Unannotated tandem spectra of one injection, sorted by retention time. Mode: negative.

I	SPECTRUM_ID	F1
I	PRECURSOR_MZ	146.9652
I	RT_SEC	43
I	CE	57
 Peak m/z abundance
  61.9874      1000
  87.9243        30
 102.9479        70
 123.9456        20
 131.0331        18

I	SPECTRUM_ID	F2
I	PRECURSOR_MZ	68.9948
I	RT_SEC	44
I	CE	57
 Peak m/z abundance
  50.6824        27
  55.0951        29
  66.9704        25
  68.9948      1000

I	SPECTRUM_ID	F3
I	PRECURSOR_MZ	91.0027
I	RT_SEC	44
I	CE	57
 Peak m/z abundance
  61.0172       890
  64.0917       810
  66.5264      1000
  81.8555       869

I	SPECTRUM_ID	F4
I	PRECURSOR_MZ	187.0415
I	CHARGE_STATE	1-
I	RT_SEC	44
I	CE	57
 Peak m/z abundance
  60.9112        30
  71.0128        47
 115.0199      1000
 134.0962        33
 187.0412       780

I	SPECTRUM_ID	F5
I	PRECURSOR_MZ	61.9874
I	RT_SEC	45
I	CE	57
 Peak m/z abundance
  61.0421         6
  61.9874      1000

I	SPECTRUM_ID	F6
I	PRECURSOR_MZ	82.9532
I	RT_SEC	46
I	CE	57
 Peak m/z abundance
  66.9583       121
  82.9532      1000

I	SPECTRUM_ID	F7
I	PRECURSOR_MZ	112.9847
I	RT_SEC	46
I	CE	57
 Peak m/z abundance
  68.9948      1000
 112.9849        42

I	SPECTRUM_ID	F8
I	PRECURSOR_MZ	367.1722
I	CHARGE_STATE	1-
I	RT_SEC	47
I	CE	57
 Peak m/z abundance
  53.3840       191
  58.6518       209
  83.6564       202
 110.7651       199
 117.6453       199
 183.0812      1000
 240.9827       240
 302.5452       283

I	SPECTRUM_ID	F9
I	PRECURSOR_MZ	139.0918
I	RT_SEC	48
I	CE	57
 Peak m/z abundance
  55.0177       135
  84.0406       135
 102.0261       172
 111.0080       220
 139.0915      1000

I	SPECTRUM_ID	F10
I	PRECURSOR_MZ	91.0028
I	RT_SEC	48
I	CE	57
 Peak m/z abundance
  53.0185       909
  53.9092      1000
  54.9164       847
  56.0056       948
  59.8947       957
  66.0208       960
  68.1005       905
  69.9591       864
  70.0385       895
  74.9464       831
  75.8968       898
  79.1145       865
  88.0870       924

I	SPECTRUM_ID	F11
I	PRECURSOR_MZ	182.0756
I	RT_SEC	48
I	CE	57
 Peak m/z abundance
  65.9010        51
  91.8706        56
 108.0447       213
 138.0552       418
 138.0853       998
 167.0032        72
 182.0755      1000

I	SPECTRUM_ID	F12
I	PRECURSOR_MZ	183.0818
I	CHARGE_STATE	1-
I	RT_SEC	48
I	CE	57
 Peak m/z abundance
  68.0090        14
 136.0699        17
 139.0602        19
 139.0918       812
 179.1634        19
 183.0819      1000

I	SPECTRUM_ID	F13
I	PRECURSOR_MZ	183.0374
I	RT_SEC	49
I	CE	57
 Peak m/z abundance
 136.0695        23
 139.0663        21
 139.0918      1000
 139.1270        13

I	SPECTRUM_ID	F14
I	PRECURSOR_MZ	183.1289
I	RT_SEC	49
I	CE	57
 Peak m/z abundance
 102.0331        16
 136.0698        28
 139.0918      1000
 139.1226        19

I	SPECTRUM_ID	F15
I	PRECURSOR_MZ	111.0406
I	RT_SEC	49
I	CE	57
 Peak m/z abundance
  56.9839       808
  76.9874       792
 111.0421      1000

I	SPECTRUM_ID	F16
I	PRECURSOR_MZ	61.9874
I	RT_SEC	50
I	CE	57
 Peak m/z abundance
  61.9874      1000

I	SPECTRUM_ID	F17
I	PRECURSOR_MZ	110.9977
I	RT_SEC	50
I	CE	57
 Peak m/z abundance
  62.7740       886
 104.9406      1000

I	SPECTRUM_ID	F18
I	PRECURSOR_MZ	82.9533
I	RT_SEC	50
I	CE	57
 Peak m/z abundance
  50.9632         5
  66.9583       137
  82.9532      1000

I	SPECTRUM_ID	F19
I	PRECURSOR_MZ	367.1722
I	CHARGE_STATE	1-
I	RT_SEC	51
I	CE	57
 Peak m/z abundance
  68.9149       786
  75.5986       702
 111.1651       844
 221.7612      1000
 254.6850       769

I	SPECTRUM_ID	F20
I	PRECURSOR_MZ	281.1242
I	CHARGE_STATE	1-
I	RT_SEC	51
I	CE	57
 Peak m/z abundance
  54.3181       858
  65.4507      1000
  83.6087       750
  84.0100       783
  97.9609       750
 105.0579       869
 129.6648       870
 237.5460       843

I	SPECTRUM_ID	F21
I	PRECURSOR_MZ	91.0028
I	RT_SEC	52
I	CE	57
 Peak m/z abundance
  62.4248       860
  71.1479      1000
  72.6507       879
  80.6529       892
  80.8095       809

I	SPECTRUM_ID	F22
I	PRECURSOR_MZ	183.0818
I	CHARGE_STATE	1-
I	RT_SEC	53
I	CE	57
 Peak m/z abundance
  57.0400        35
  68.9947        37
  96.9081        34
 110.1394        30
 139.0918       844
 159.1018        31
 183.0817      1000

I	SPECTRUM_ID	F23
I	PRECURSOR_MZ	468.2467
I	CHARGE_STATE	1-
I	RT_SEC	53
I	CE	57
 Peak m/z abundance
  51.4020       699
  51.4762       803
  58.4888       828
  74.7241       855
  79.1250       872
  88.4700      1000
 118.4721       897
 136.9729       883
 151.3904       832
 192.7814       940
 368.9243       909

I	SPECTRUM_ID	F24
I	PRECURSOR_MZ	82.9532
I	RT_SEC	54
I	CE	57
 Peak m/z abundance
  50.9636         6
  58.0366         7
  66.9583       110
  82.9532      1000

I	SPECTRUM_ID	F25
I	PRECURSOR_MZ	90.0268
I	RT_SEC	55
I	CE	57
 Peak m/z abundance
  50.1771        71
  52.5520        64
  68.2180        62
  72.0160        75
  78.8693        73
  90.0269      1000

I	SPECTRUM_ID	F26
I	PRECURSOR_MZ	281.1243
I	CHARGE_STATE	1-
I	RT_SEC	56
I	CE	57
 Peak m/z abundance
  51.9449       198
  61.9874      1000
  73.0553       203
 230.9249       227

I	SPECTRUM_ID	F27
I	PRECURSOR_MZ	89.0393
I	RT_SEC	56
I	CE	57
 Peak m/z abundance
  57.0056       209
  71.0129      1000
  87.0076       403

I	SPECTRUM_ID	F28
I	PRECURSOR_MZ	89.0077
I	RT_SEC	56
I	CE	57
 Peak m/z abundance
  56.8976       391
  69.1897       437
  71.0125      1000
  75.3187       499
  86.5691       498

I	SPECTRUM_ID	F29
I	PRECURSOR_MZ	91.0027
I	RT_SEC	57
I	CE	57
 Peak m/z abundance
  55.4290       834
  77.2153      1000
  86.3711       856

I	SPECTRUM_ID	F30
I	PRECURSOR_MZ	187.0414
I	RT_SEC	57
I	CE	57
 Peak m/z abundance
  71.0127        27
 114.9984        10
 115.0199       657
 115.0457        15
 142.9636        29
 187.0413      1000

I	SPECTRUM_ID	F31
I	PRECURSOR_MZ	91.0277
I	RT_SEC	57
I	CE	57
 Peak m/z abundance
  91.0277      1000

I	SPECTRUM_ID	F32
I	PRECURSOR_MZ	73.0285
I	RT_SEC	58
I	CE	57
 Peak m/z abundance
  51.8525        15
  53.3010        14
  53.3223        16
  73.0286      1000

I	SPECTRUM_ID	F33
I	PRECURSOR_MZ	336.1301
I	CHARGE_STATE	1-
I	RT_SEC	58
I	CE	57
 Peak m/z abundance
  57.9916       157
  73.0283       423
  75.0219       168
 117.0184      1000
 175.9413       222
 217.8323       172

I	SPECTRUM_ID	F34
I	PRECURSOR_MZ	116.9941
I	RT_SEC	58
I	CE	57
 Peak m/z abundance
  66.4537        11
  73.0286      1000
  99.0080        99

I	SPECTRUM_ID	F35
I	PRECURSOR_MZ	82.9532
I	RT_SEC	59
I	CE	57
 Peak m/z abundance
  50.9631         8
  66.9583       139
  69.8894         7
  82.9532      1000

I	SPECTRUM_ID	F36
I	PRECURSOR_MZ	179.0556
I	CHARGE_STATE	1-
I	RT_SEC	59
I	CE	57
 Peak m/z abundance
  63.3884       398
  80.9642      1000
  87.8899       404
  92.4936       406
 102.5093       412
 107.0495       421
 136.4094       422

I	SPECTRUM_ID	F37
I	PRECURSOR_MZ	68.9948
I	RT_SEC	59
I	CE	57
 Peak m/z abundance
  58.6921        41
  60.1730        44
  68.9948      1000

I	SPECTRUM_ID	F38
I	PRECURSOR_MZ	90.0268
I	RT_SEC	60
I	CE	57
 Peak m/z abundance
  72.0164        34
  72.9400        34
  90.0268      1000

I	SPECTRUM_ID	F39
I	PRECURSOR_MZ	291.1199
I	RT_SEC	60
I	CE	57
 Peak m/z abundance
  70.9935       322
  73.0283       491
 117.0187      1000
 131.9698       449
 186.9981       489

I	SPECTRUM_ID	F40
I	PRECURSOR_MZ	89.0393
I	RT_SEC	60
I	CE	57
 Peak m/z abundance
  50.4062       886
  60.3013       702
  70.9741       776
  74.6010      1000

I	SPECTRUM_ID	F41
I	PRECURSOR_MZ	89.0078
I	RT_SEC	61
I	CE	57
 Peak m/z abundance
  71.0129      1000
  84.0147       594
  87.0078       866

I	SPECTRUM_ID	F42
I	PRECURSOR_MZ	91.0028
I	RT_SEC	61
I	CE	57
 Peak m/z abundance
  50.6603       778
  62.8666      1000

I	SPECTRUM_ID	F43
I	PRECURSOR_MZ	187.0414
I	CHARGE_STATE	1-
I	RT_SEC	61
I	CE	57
 Peak m/z abundance
  71.0128        31
 115.0200       562
 116.9948        21
 134.9438        13
 187.0415      1000

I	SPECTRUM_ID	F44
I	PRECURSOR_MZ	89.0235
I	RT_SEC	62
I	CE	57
 Peak m/z abundance
  59.2026        40
  72.2685        38
  89.0235      1000

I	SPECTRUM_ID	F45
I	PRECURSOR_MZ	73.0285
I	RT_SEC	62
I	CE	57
 Peak m/z abundance
  59.6350        13
  73.0286      1000

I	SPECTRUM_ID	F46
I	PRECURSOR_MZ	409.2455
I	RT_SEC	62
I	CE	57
 Peak m/z abundance
  99.8860       237
 212.7714       377
 322.6583       248
 397.2237       266
 409.2456      1000

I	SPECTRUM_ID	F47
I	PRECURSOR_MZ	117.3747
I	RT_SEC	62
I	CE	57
 Peak m/z abundance
  69.9366        12
  73.0286      1000
  99.0077        79

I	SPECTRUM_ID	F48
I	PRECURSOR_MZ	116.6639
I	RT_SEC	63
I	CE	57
 Peak m/z abundance
  66.9619       543
  73.0287      1000
  81.0333       571
  93.6023       570
  95.6889       536

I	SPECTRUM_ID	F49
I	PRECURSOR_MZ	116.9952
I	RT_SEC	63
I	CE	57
 Peak m/z abundance
  73.0286      1000
  99.0079       101

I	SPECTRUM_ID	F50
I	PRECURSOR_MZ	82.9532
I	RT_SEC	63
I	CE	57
 Peak m/z abundance
  66.9583       129
  79.0448         7
  82.9533      1000

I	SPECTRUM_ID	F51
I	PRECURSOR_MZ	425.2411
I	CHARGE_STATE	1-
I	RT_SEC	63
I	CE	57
 Peak m/z abundance
  90.0750       257
 105.0345       287
 314.2494       255
 425.2397      1000

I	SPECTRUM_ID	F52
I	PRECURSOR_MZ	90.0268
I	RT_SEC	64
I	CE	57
 Peak m/z abundance
  73.4537        88
  90.0269      1000

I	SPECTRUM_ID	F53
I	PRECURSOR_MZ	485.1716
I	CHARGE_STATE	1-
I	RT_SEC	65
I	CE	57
 Peak m/z abundance
 260.9883       873
 449.2072      1000
 457.7861       840
 458.2593       983

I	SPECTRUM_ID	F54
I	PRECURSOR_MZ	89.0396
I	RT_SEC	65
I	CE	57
 Peak m/z abundance
  71.0128      1000
  84.9208       514
  87.0076       846

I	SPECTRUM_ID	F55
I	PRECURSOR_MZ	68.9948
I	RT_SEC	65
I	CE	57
 Peak m/z abundance
  68.9948      1000

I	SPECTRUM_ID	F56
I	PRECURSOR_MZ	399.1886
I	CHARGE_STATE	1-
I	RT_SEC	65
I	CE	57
 Peak m/z abundance
  79.9338       511
 107.6280       505
 114.8753       532
 130.0864      1000
 139.6044       521
 154.7148       508

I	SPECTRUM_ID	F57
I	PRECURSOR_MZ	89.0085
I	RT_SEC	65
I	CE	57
 Peak m/z abundance
  66.1908      1000
  70.4803       817
  77.8229       958

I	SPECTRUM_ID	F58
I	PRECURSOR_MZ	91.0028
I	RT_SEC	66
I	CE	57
 Peak m/z abundance
  64.2132       962
  65.1635       917
  71.5203      1000
  87.2646       956

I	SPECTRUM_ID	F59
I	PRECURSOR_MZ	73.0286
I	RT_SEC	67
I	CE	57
 Peak m/z abundance
  50.5991        28
  65.8501        33
  73.0286      1000

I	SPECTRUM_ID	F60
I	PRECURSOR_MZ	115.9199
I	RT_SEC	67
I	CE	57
 Peak m/z abundance
  88.0722        90
  99.9251       783
 113.9217        82
 115.9199      1000

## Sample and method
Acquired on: Thermo Q Exactive HF hybrid Orbitrap
Study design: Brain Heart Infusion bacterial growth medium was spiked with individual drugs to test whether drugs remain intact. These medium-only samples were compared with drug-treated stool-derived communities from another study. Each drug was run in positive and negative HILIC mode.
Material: bacterial growth medium
Medium: Brain Heart Infusion
Dose: 20 µM
Run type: medium control
Treatment: Nalidixicacid
Project: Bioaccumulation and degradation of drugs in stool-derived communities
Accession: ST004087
